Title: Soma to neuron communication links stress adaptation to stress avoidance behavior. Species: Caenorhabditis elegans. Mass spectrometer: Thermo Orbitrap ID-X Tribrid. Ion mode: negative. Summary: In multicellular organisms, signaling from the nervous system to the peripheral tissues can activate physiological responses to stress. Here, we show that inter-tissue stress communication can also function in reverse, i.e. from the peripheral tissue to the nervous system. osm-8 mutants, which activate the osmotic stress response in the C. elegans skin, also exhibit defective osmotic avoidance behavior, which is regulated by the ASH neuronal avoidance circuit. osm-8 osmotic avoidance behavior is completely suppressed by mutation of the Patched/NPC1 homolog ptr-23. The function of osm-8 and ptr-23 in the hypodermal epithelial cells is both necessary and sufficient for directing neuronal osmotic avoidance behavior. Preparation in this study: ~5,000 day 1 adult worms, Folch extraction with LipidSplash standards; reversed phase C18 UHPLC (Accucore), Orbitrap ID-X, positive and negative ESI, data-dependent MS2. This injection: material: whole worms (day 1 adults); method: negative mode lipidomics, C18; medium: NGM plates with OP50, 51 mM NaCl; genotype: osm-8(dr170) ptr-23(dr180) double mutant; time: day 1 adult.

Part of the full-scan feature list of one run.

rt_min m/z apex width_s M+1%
14.52 399.311 4.5e4 53 -
14.52 469.316 4.3e4 23 -
14.54 1486.083 1.6e5 6 -
14.54 812.579 9.3e4 8 -
14.54 415.161 6.4e4 18 -
14.54 509.260 5.3e4 24 -
14.54 551.270 5.0e4 37 -
14.54 485.312 4.8e4 23 -
14.54 499.363 4.4e4 15 -
14.57 431.228 2.9e5 932 -
14.57 762.543 2.1e5 8 65
14.57 1474.084 1.7e5 8 106
14.57 371.243 8.9e4 50 -
14.57 786.526 8.8e4 8 -
14.57 325.311 5.6e4 78 -
14.57 397.295 5.2e4 47 -
14.57 499.327 4.9e4 67 -
14.57 280.236 4.9e4 14 -
14.57 446.247 4.5e4 35 -
14.60 623.489 2.0e5 9 -
14.60 848.645 2.0e5 6 -
14.60 475.218 1.1e5 576 -
14.60 493.265 9.6e4 96 -
14.60 842.627 7.6e4 8 -
14.60 947.666 6.9e4 6 -
14.60 301.093 6.4e4 119 -
14.60 397.259 5.6e4 40 -
14.60 453.358 5.0e4 26 -
14.60 589.286 4.7e4 37 -
14.60 455.374 4.5e4 85 -
14.60 455.301 4.5e4 61 -
14.60 563.307 4.4e4 33 -
14.60 437.239 4.3e4 15 -
14.62 820.606 3.2e5 8 59
14.62 1462.084 2.9e5 6 94
14.62 921.654 1.4e5 8 -
14.62 885.640 7.7e4 6 -
14.62 761.570 7.6e4 6 -
14.62 505.229 6.7e4 170 -
14.65 816.575 4.8e4 8 -
14.67 772.585 1.2e5 6 36
14.67 795.634 1.2e5 6 59
14.67 830.627 1.0e5 6 -
14.67 557.296 6.0e4 18 -
14.67 531.244 5.9e4 122 -
14.67 543.280 5.7e4 26 -
14.67 389.254 5.3e4 21 -
14.67 436.226 4.7e4 20 -
14.67 416.200 4.5e4 41 -
14.70 687.520 3.3e5 17 -
14.70 443.265 1.0e5 557 -
14.70 457.280 9.5e4 123 -
14.70 353.196 7.5e4 493 -
14.70 649.504 5.6e4 14 -
14.70 411.275 5.2e4 17 -
14.70 331.212 4.9e4 24 -
14.70 401.290 4.5e4 15 -
14.72 731.569 1.9e5 8 42
14.72 784.584 9.8e4 11 75
14.72 409.332 6.4e4 40 -
14.72 559.348 5.7e4 82 -
14.72 474.286 5.7e4 23 -
14.72 439.306 4.8e4 18 -
14.75 780.554 3.2e5 9 46
14.75 725.535 2.9e5 14 -
14.75 844.606 2.1e5 12 50
14.75 367.285 8.7e4 76 -
14.75 463.376 6.3e4 6 -
14.75 258.143 4.3e4 17 -
14.77 563.271 4.4e4 12 -
14.80 896.637 7.9e4 9 -
14.80 914.609 6.3e4 11 -
14.80 323.150 4.4e4 32 -
14.82 740.560 2.1e5 8 49
14.82 861.596 1.2e5 14 49
14.82 642.568 1.1e5 6 -
14.82 301.217 6.1e4 30 -
14.82 920.637 5.0e4 9 -
14.82 273.978 4.8e4 8 -
14.82 281.176 4.5e4 18 -
14.82 476.258 4.5e4 30 -
14.85 800.580 6.9e4 11 -
14.87 572.432 2.7e5 9 36
14.87 682.599 1.7e5 8 56
14.87 953.679 1.3e5 6 -
14.87 637.504 1.1e5 14 -
14.87 796.546 1.0e5 9 -
14.87 640.552 9.7e4 12 46
14.87 365.267 7.8e4 61 -
14.87 828.611 6.7e4 6 -
14.87 416.021 4.3e4 21 -
14.90 704.523 3.8e5 8 40
14.90 677.529 6.9e4 14 -
14.90 402.221 4.3e4 11 -
14.93 674.512 2.3e5 8 -
14.93 353.306 5.2e4 29 -
14.95 812.541 3.7e5 11 45
14.95 758.560 2.1e5 9 -
14.95 812.579 1.3e5 9 51
14.95 1462.085 1.2e5 6 67
14.95 874.556 8.1e4 8 -
14.95 435.187 5.0e4 20 -
14.95 443.301 5.0e4 20 -
14.95 479.249 4.5e4 24 -
14.95 270.252 4.5e4 26 -
14.98 820.606 2.1e5 9 60
14.98 847.653 1.9e5 9 -
14.98 848.648 1.6e5 8 59
14.98 816.575 1.3e5 9 64
14.98 1458.089 1.2e5 6 -
14.98 598.516 1.1e5 9 -
14.98 575.343 6.7e4 81 -
15.00 808.546 1.8e5 8 -
15.00 649.504 5.6e4 11 -
15.00 459.187 5.3e4 32 -
15.00 405.249 4.6e4 43 -
15.03 675.519 3.7e5 15 -
15.03 395.192 7.8e4 29 -
15.03 388.205 5.3e4 79 -
15.03 371.134 5.1e4 102 -
15.03 515.322 5.0e4 35 -
15.03 474.286 4.7e4 18 -
15.05 672.578 2.8e5 8 39
15.05 850.557 2.4e5 8 47
15.05 612.556 1.4e5 8 -
15.05 611.489 8.0e4 12 -
15.05 573.328 5.4e4 32 -
15.05 416.237 5.0e4 32 -
15.05 281.176 4.5e4 29 -
15.08 748.385 2.2e5 6 -
15.08 834.558 9.3e4 11 -
15.10 713.593 2.4e5 8 -
15.10 899.645 9.9e4 9 -
15.10 954.640 6.9e4 8 -
15.10 289.998 6.0e4 151 -
15.10 966.640 5.1e4 6 -
15.10 577.286 4.8e4 61 -
15.10 587.307 4.4e4 23 -
15.13 782.531 1.3e5 11 -
15.13 776.558 1.1e5 6 -
15.13 745.538 8.2e4 6 -
15.13 337.236 5.5e4 21 -
15.15 843.691 2.6e5 8 58
15.15 896.637 1.2e5 6 -
15.15 851.671 1.1e5 15 -
15.15 483.332 5.0e4 32 -
15.18 719.314 4.8e4 12 -
15.18 551.270 4.6e4 23 -
15.20 815.570 1.0e5 6 -
15.20 451.218 9.2e4 40 -
15.20 349.186 5.7e4 38 -
15.20 607.297 4.6e4 20 -
15.23 780.554 2.9e5 8 50
15.23 676.528 2.6e5 8 57
15.23 637.504 2.4e5 14 52
15.23 691.564 1.7e5 6 -
15.23 801.645 7.8e4 6 -
15.23 411.202 6.4e4 119 -
15.23 300.153 5.8e4 298 -
15.23 587.343 4.9e4 20 -
15.23 513.306 4.6e4 20 -
15.26 403.270 1.0e5 9 -
15.26 507.281 7.5e4 29 -
15.26 469.353 7.2e4 32 -
15.26 358.195 6.4e4 79 -
15.26 346.158 6.1e4 247 -
15.26 589.286 5.1e4 30 -
15.26 437.202 5.0e4 24 -
15.28 764.559 3.7e5 9 55
15.28 929.656 2.8e5 14 53
15.28 838.556 2.8e5 12 48
15.28 613.486 2.3e5 8 -
15.28 814.595 1.5e5 8 -
15.28 389.145 4.7e4 21 -
15.31 770.613 3.7e5 8 46
15.31 820.606 2.3e5 11 72
15.31 833.609 2.0e5 8 -
15.31 806.590 1.1e5 6 -
15.31 850.629 9.6e4 12 52
15.31 427.342 5.9e4 12 -
15.31 1460.105 5.9e4 8 -
15.31 446.247 5.1e4 17 -
15.31 453.358 5.0e4 20 -
15.33 812.541 2.0e5 8 -
15.33 1488.099 2.0e5 8 107
15.33 549.291 8.4e4 81 -
15.33 499.254 6.7e4 85 -
15.36 859.650 2.5e5 8 37
15.36 908.637 1.2e5 8 61
15.36 415.270 6.6e4 68 -
15.36 385.295 6.5e4 142 -
15.36 409.295 5.8e4 9 -
15.36 467.374 5.8e4 65 -
15.36 395.316 5.7e4 26 -
15.36 309.280 5.3e4 9 -
15.36 573.328 4.9e4 21 -
15.36 439.379 4.5e4 12 -
15.38 887.681 3.0e5 8 73
15.38 713.535 1.8e5 12 -
15.38 928.624 1.3e5 8 -
15.38 427.197 8.2e4 154 -
15.38 343.248 8.1e4 170 -
15.38 435.259 6.4e4 105 -
15.38 563.307 6.1e4 24 -
15.41 523.509 3.0e5 6 -
15.41 515.322 6.3e4 24 -
15.41 397.259 6.3e4 21 -
15.41 818.646 6.1e4 6 -
15.41 517.229 5.2e4 14 -
15.41 281.103 5.0e4 43 -
15.43 624.557 2.3e5 6 -
15.43 738.543 1.7e5 6 -
15.43 784.546 1.2e5 6 -
15.43 434.211 7.6e4 525 -
15.43 513.270 5.6e4 41 -
15.43 302.169 4.9e4 21 -
15.43 425.290 4.9e4 49 -
15.46 800.580 3.4e5 8 54
15.46 1430.096 1.2e5 6 -
15.46 789.539 1.0e5 6 -
15.46 335.171 8.7e4 137 -
15.46 890.548 8.4e4 8 -
15.46 529.265 7.5e4 67 -
15.46 591.338 6.6e4 243 -
15.46 311.113 6.3e4 105 -
15.46 507.244 6.0e4 239 -
15.46 557.296 5.3e4 9 -
15.46 270.215 5.2e4 12 -
15.46 478.237 5.0e4 11 -
15.46 388.205 4.6e4 35 -
15.48 773.617 9.8e4 6 -
15.48 272.122 8.2e4 91 -
15.48 1484.104 6.7e4 6 138
15.48 474.286 5.2e4 17 -
15.48 605.317 5.1e4 14 -
15.48 258.106 5.1e4 29 -
15.48 471.296 4.9e4 40 -
15.51 612.557 1.8e5 6 -
15.51 319.176 1.4e5 687 -
15.51 830.590 1.3e5 6 -
15.51 834.562 7.9e4 6 -
15.51 334.159 7.1e4 108 -
15.51 719.313 7.1e4 20 -
15.51 589.323 6.2e4 123 -
15.51 455.228 6.0e4 20 -
15.51 521.260 5.7e4 55 -
15.51 507.281 5.4e4 15 -
15.51 457.317 4.4e4 32 -
15.51 469.244 4.4e4 52 -
15.53 865.636 1.7e5 6 -
15.53 944.664 1.4e5 8 -
15.53 838.616 1.4e5 6 -
15.56 774.608 1.8e5 6 -
15.56 770.531 1.3e5 6 -
15.58 896.637 8.9e4 14 67
15.58 898.652 6.0e4 11 -
15.61 764.559 3.8e5 8 52
15.61 818.627 9.5e4 8 55
15.61 830.635 9.2e4 6 -
15.61 864.573 6.9e4 8 -
15.61 349.186 4.4e4 15 -
15.64 729.588 3.0e5 6 47
15.64 704.550 1.5e5 8 -
15.64 848.628 1.2e5 11 -
15.64 827.588 1.1e5 6 -
15.64 784.546 1.0e5 8 -
15.64 772.585 9.3e4 6 62
15.64 928.625 8.4e4 6 -
15.64 876.572 7.8e4 6 -
15.66 954.640 1.1e5 9 61
15.66 675.520 1.1e5 6 -
15.66 365.267 8.5e4 21 -
15.69 625.504 3.3e5 14 38
15.69 337.236 5.8e4 11 -
15.71 313.078 2.2e5 8 -
15.71 624.557 1.6e5 9 40
15.71 571.494 1.4e5 6 -
15.71 716.510 1.2e5 8 -
15.71 800.579 9.1e4 6 -
15.71 910.652 9.0e4 17 -
15.71 297.047 7.9e4 6 -
15.74 802.595 1.3e5 8 -
15.76 932.637 1.2e5 6 56
15.76 477.392 1.1e5 6 -
15.76 819.659 9.6e4 8 -
15.76 838.306 7.9e4 8 -
15.76 652.523 6.9e4 12 -
15.76 257.239 5.4e4 18 -
15.76 323.150 4.7e4 12 -
15.79 656.584 2.7e5 6 53
15.79 830.590 8.7e4 6 -
15.79 535.312 6.3e4 99 -
15.79 409.405 5.9e4 26 -
15.79 325.275 5.7e4 26 -
15.79 563.307 5.6e4 11 -
15.79 297.098 5.1e4 32 -
15.79 270.252 4.6e4 40 -
15.81 630.523 1.2e5 9 50
15.81 369.191 9.6e4 64 -
15.81 778.574 9.4e4 8 -
15.81 299.259 7.7e4 607 -
15.81 383.207 7.2e4 141 -
15.81 708.539 6.5e4 6 -
15.81 416.021 6.5e4 20 -
15.81 387.275 6.0e4 84 -
15.81 429.285 5.9e4 43 -
15.81 404.200 5.5e4 37 -
15.81 373.259 5.2e4 17 -
15.81 563.270 5.1e4 47 -
15.84 1460.104 3.7e5 5 96
15.84 461.239 2.2e5 723 29
15.84 533.296 1.5e5 32 -
15.84 487.254 1.5e5 12 -
15.84 754.530 1.4e5 8 -
15.84 1444.110 1.3e5 6 -
15.84 389.218 1.2e5 82 -
15.84 547.276 9.7e4 46 -
15.84 387.238 9.7e4 18 -
15.84 297.171 8.4e4 85 -
15.84 478.237 6.6e4 15 -
15.84 575.343 6.3e4 70 -
15.84 1482.122 6.1e4 11 -
15.84 485.311 5.8e4 14 -
15.84 469.353 5.7e4 27 -
15.84 420.232 5.6e4 12 -
15.84 483.332 5.1e4 18 -
15.84 515.322 5.0e4 27 -
15.84 474.286 4.9e4 12 -
15.84 383.316 4.5e4 8 -
15.84 587.307 4.3e4 18 -
15.86 796.546 2.4e5 8 39
15.86 702.516 2.0e5 6 -
15.86 1498.120 1.9e5 5 -
15.86 417.249 1.4e5 71 -
15.86 441.249 7.5e4 41 -
15.86 485.275 7.0e4 143 -
15.86 509.260 6.7e4 72 -
15.86 455.264 6.5e4 158 -
15.89 844.643 4.0e5 9 53
15.89 834.562 2.9e5 6 -
15.89 537.488 8.9e4 11 -
15.89 360.174 5.0e4 71 -
15.89 353.306 5.0e4 9 -
15.89 862.644 4.9e4 9 -
15.91 849.668 1.6e5 8 49
15.91 954.640 1.3e5 8 52
15.91 1487.190 1.2e5 6 85
15.91 455.337 5.6e4 32 -
15.91 290.132 5.4e4 52 -
15.91 700.323 5.3e4 14 -
15.91 327.108 4.9e4 14 -
15.91 258.143 4.9e4 20 -
15.94 689.567 2.1e5 8 45
15.94 858.622 8.6e4 15 -
15.94 818.626 8.2e4 6 -
15.94 589.322 5.2e4 11 -
15.94 573.328 4.7e4 35 -
15.96 817.642 1.4e5 8 36
15.96 662.549 1.0e5 8 -
15.96 807.614 7.9e4 6 -
15.96 772.631 6.7e4 9 -
15.96 757.620 6.5e4 12 -
15.96 476.258 4.8e4 15 -
15.99 802.596 1.2e5 6 -
15.99 886.653 8.5e4 9 -
15.99 345.119 5.3e4 59 -
15.99 314.010 5.2e4 37 -
15.99 274.101 5.0e4 12 -
16.02 777.585 3.1e5 6 -
16.02 934.653 9.8e4 6 -
16.02 289.093 6.2e4 82 -
16.02 481.229 6.0e4 18 -
16.02 301.093 5.0e4 24 -
16.07 893.695 4.0e5 9 53
16.07 680.583 2.4e5 6 -
16.07 274.138 7.6e4 68 -
16.09 716.601 2.3e5 6 -
16.09 393.212 7.6e4 135 -
16.09 473.202 5.6e4 52 -
16.09 397.259 5.5e4 33 -
16.09 499.291 5.5e4 30 -
16.09 357.264 5.4e4 62 -
16.09 383.316 4.9e4 15 -
16.12 906.666 3.8e5 6 65
16.12 944.612 3.6e5 6 59
16.12 930.687 1.8e5 6 -
16.12 798.562 1.8e5 14 55
16.12 713.595 1.7e5 6 -
16.12 898.622 1.7e5 6 -
16.12 703.564 1.4e5 6 -
16.12 958.682 1.4e5 6 -
16.12 789.625 1.4e5 6 -
16.12 310.202 1.2e5 205 -
16.12 395.192 7.5e4 82 -
16.12 513.270 7.5e4 33 -
16.12 369.282 6.2e4 14 -
16.12 589.322 5.2e4 17 -
16.12 479.249 5.2e4 49 -
16.14 830.627 3.0e5 9 54
16.14 813.645 1.9e5 6 54
